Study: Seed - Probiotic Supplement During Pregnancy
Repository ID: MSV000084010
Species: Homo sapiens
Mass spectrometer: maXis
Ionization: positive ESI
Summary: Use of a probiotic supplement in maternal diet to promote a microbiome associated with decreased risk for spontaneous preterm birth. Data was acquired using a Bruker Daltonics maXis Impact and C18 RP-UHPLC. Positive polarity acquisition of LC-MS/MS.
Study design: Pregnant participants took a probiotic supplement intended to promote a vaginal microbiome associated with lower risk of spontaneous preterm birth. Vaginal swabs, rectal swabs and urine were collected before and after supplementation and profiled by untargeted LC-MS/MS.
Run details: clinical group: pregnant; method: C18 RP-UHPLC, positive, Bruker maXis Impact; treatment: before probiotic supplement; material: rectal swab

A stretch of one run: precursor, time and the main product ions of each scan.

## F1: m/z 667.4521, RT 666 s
Mz 115.077 | i 4
Mz 115.963 | i 4
Mz 380.242 | i 5
Mz 438.286 | i 6
Mz 447.301 | i 6
Mz 466.309 | i 4
Mz 621.413 | i 4
Mz 648.115 | i 4
Mz 648.778 | i 6
Mz 667.455 | i 100

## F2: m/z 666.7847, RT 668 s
Mz 115.962 | i 11
Mz 186.125 | i 10
Mz 389.247 | i 13
Mz 409.262 | i 9
Mz 438.288 | i 16
Mz 447.296 | i 18
Mz 505.333 | i 14
Mz 563.377 | i 9
Mz 663.472 | i 9
Mz 666.784 | i 100

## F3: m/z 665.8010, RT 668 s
Mz 157.106 | i 44
Mz 351.223 | i 49
Mz 380.750 | i 49
Mz 389.256 | i 50
Mz 409.269 | i 55
Mz 438.290 | i 100
Mz 447.289 | i 45
Mz 467.307 | i 54
Mz 496.320 | i 40
Mz 505.336 | i 69

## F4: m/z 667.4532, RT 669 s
Mz 117.090 | i 2
Mz 389.254 | i 4
Mz 409.265 | i 3
Mz 438.285 | i 3
Mz 447.295 | i 3
Mz 467.309 | i 3
Mz 496.337 | i 3
Mz 563.380 | i 2
Mz 621.421 | i 2
Mz 667.453 | i 100

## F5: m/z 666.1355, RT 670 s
Mz 117.958 | i 76
Mz 233.176 | i 71
Mz 313.197 | i 79
Mz 389.255 | i 100
Mz 447.293 | i 82
Mz 467.306 | i 75
Mz 496.323 | i 80
Mz 505.337 | i 86
Mz 563.376 | i 91
Mz 621.421 | i 68

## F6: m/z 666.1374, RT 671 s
Mz 117.091 | i 56
Mz 380.247 | i 59
Mz 389.251 | i 100
Mz 409.268 | i 85
Mz 438.289 | i 60
Mz 447.289 | i 83
Mz 467.308 | i 50
Mz 467.811 | i 49
Mz 505.336 | i 86
Mz 621.421 | i 79

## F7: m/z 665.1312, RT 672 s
Mz 380.243 | i 71
Mz 389.253 | i 89
Mz 409.266 | i 71
Mz 409.768 | i 59
Mz 438.289 | i 73
Mz 447.294 | i 100
Mz 467.311 | i 100
Mz 505.334 | i 75
Mz 563.381 | i 83
Mz 621.420 | i 71

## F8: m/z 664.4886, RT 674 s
Mz 117.092 | i 37
Mz 380.244 | i 51
Mz 389.251 | i 59
Mz 409.267 | i 100
Mz 438.289 | i 59
Mz 447.292 | i 54
Mz 467.308 | i 50
Mz 496.330 | i 49
Mz 505.335 | i 43
Mz 621.419 | i 48

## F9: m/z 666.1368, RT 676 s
Mz 117.091 | i 65
Mz 389.251 | i 100
Mz 409.268 | i 98
Mz 438.289 | i 92
Mz 438.791 | i 49
Mz 447.293 | i 85
Mz 467.307 | i 56
Mz 505.333 | i 67
Mz 563.377 | i 63
Mz 621.421 | i 65

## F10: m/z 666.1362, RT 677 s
Mz 380.246 | i 61
Mz 389.249 | i 73
Mz 409.268 | i 73
Mz 438.287 | i 73
Mz 447.292 | i 57
Mz 467.313 | i 58
Mz 495.265 | i 100
Mz 551.325 | i 53
Mz 563.380 | i 61
Mz 621.416 | i 61

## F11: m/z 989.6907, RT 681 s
Mz 667.800 | i 3
Mz 989.686 | i 100

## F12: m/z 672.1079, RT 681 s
Mz 667.456 | i 5
Mz 667.781 | i 5
Mz 668.123 | i 27
Mz 668.457 | i 100
Mz 668.792 | i 89
Mz 669.126 | i 48
Mz 669.461 | i 12

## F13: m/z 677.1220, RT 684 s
Mz 337.104 | i 20
Mz 365.138 | i 38
Mz 387.245 | i 6
Mz 408.255 | i 5
Mz 437.279 | i 7
Mz 466.304 | i 6
Mz 467.311 | i 8
Mz 496.330 | i 6
Mz 661.779 | i 8
Mz 677.119 | i 100

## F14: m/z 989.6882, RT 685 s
Mz 989.686 | i 100

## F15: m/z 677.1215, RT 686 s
Mz 337.102 | i 22
Mz 365.135 | i 34
Mz 408.255 | i 9
Mz 409.272 | i 10
Mz 438.288 | i 11
Mz 445.278 | i 11
Mz 525.349 | i 10
Mz 661.780 | i 11
Mz 662.121 | i 9
Mz 677.121 | i 100

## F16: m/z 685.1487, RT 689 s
Mz 380.246 | i 82
Mz 389.252 | i 100
Mz 447.298 | i 72
Mz 496.331 | i 85
Mz 505.329 | i 76
Mz 621.409 | i 76
Mz 667.452 | i 91
Mz 667.784 | i 75
Mz 679.454 | i 67
Mz 683.418 | i 62

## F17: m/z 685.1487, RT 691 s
Mz 337.107 | i 55
Mz 380.246 | i 82
Mz 389.253 | i 87
Mz 438.795 | i 63
Mz 447.300 | i 100
Mz 467.310 | i 57
Mz 467.813 | i 59
Mz 496.830 | i 53
Mz 505.336 | i 71
Mz 679.459 | i 97

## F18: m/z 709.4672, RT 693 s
Mz 365.137 | i 9
Mz 686.799 | i 100
Mz 687.137 | i 91
Mz 687.474 | i 62
Mz 687.804 | i 27
Mz 688.137 | i 8
Mz 706.146 | i 13
Mz 706.486 | i 6
Mz 706.819 | i 6
Mz 707.165 | i 13

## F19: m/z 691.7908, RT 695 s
Mz 158.962 | i 6
Mz 226.949 | i 8
Mz 667.454 | i 9
Mz 687.132 | i 9
Mz 687.477 | i 10
Mz 687.805 | i 23
Mz 688.141 | i 100
Mz 688.471 | i 59
Mz 688.807 | i 34
Mz 691.792 | i 21

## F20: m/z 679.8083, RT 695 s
Mz 351.223 | i 28
Mz 365.134 | i 49
Mz 389.255 | i 60
Mz 409.265 | i 53
Mz 438.287 | i 100
Mz 438.790 | i 36
Mz 447.290 | i 72
Mz 467.309 | i 59
Mz 467.811 | i 36
Mz 496.332 | i 46

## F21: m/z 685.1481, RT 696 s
Mz 380.245 | i 27
Mz 389.251 | i 40
Mz 409.268 | i 53
Mz 438.296 | i 48
Mz 447.290 | i 45
Mz 467.310 | i 100
Mz 496.321 | i 32
Mz 505.333 | i 30
Mz 679.466 | i 62
Mz 682.138 | i 33

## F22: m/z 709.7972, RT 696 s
Mz 365.138 | i 5
Mz 686.802 | i 89
Mz 687.134 | i 100
Mz 687.470 | i 65
Mz 687.806 | i 34
Mz 688.137 | i 11
Mz 706.145 | i 7
Mz 706.481 | i 8
Mz 706.815 | i 5
Mz 707.163 | i 5

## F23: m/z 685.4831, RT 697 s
Mz 389.257 | i 66
Mz 409.264 | i 63
Mz 438.295 | i 64
Mz 447.291 | i 100
Mz 467.309 | i 57
Mz 505.333 | i 60
Mz 525.349 | i 72
Mz 563.378 | i 59
Mz 621.418 | i 61
Mz 679.463 | i 71

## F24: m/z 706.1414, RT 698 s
Mz 226.954 | i 5
Mz 365.140 | i 6
Mz 686.802 | i 82
Mz 687.138 | i 100
Mz 687.467 | i 61
Mz 687.801 | i 21
Mz 688.136 | i 5
Mz 706.144 | i 39

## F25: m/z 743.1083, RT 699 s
Mz 129.988 | i 10
Mz 226.950 | i 18
Mz 686.800 | i 93
Mz 687.136 | i 100
Mz 687.468 | i 79
Mz 687.811 | i 40
Mz 688.155 | i 10
Mz 688.464 | i 5

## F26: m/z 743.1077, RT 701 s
Mz 129.986 | i 5
Mz 216.926 | i 11
Mz 226.953 | i 6
Mz 265.960 | i 6
Mz 686.801 | i 100
Mz 687.136 | i 90
Mz 687.469 | i 57
Mz 687.812 | i 25
Mz 688.134 | i 16
Mz 688.471 | i 9

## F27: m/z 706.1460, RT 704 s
Mz 90.975 | i 2
Mz 226.947 | i 2
Mz 365.136 | i 4
Mz 686.799 | i 37
Mz 687.136 | i 43
Mz 687.470 | i 27
Mz 687.805 | i 13
Mz 688.124 | i 2
Mz 706.148 | i 100

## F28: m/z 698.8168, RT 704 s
Mz 226.951 | i 11
Mz 265.964 | i 8
Mz 409.270 | i 5
Mz 681.131 | i 8
Mz 696.133 | i 51
Mz 696.467 | i 100
Mz 696.799 | i 43
Mz 697.139 | i 14

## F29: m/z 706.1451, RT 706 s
Mz 129.987 | i 3
Mz 158.965 | i 1
Mz 226.952 | i 4
Mz 359.041 | i 1
Mz 365.136 | i 4
Mz 686.799 | i 20
Mz 687.137 | i 25
Mz 687.472 | i 15
Mz 687.806 | i 6
Mz 706.147 | i 100

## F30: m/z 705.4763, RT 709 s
Mz 158.962 | i 4
Mz 226.951 | i 11
Mz 265.956 | i 3
Mz 365.141 | i 5
Mz 525.346 | i 3
Mz 686.802 | i 24
Mz 687.140 | i 26
Mz 687.475 | i 18
Mz 687.802 | i 7
Mz 705.478 | i 100

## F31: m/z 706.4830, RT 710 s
Mz 90.977 | i 1
Mz 226.951 | i 1
Mz 365.136 | i 1
Mz 438.290 | i 1
Mz 686.802 | i 3
Mz 687.132 | i 3
Mz 687.471 | i 1
Mz 687.805 | i 1
Mz 704.745 | i 1
Mz 706.483 | i 100

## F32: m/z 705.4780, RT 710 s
Mz 158.964 | i 7
Mz 216.917 | i 5
Mz 226.950 | i 9
Mz 409.252 | i 6
Mz 467.804 | i 5
Mz 686.805 | i 17
Mz 687.132 | i 28
Mz 687.467 | i 10
Mz 687.802 | i 11
Mz 705.477 | i 100

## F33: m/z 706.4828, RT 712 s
Mz 158.962 | i 1
Mz 365.138 | i 1
Mz 496.328 | i 1
Mz 686.797 | i 2
Mz 687.142 | i 1
Mz 687.470 | i 1
Mz 706.482 | i 100

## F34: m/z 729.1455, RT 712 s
Mz 158.964 | i 9
Mz 226.950 | i 12
Mz 685.435 | i 11
Mz 705.494 | i 9
Mz 705.813 | i 14
Mz 706.148 | i 96
Mz 706.482 | i 100
Mz 706.817 | i 80
Mz 707.150 | i 35
Mz 707.814 | i 8

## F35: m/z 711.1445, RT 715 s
Mz 686.801 | i 16
Mz 687.138 | i 15
Mz 687.470 | i 11
Mz 707.149 | i 29
Mz 707.485 | i 100
Mz 707.823 | i 71
Mz 708.156 | i 36
Mz 708.481 | i 10
Mz 709.172 | i 9
Mz 711.143 | i 35

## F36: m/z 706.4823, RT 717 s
Mz 621.416 | i 1
Mz 706.482 | i 100

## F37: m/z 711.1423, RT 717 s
Mz 226.951 | i 8
Mz 706.481 | i 7
Mz 706.812 | i 9
Mz 707.150 | i 28
Mz 707.485 | i 100
Mz 707.819 | i 73
Mz 708.166 | i 36
Mz 708.496 | i 6
Mz 709.160 | i 7
Mz 711.144 | i 23

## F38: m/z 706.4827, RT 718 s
Mz 705.480 | i 1
Mz 705.808 | i 1
Mz 706.147 | i 89
Mz 706.482 | i 100
Mz 706.603 | i 1
Mz 706.817 | i 67
Mz 706.921 | i 1

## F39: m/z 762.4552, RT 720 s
Mz 158.965 | i 6
Mz 216.921 | i 10
Mz 226.951 | i 14
Mz 265.964 | i 5
Mz 706.146 | i 72
Mz 706.482 | i 100
Mz 706.817 | i 60
Mz 707.151 | i 29
Mz 707.481 | i 15
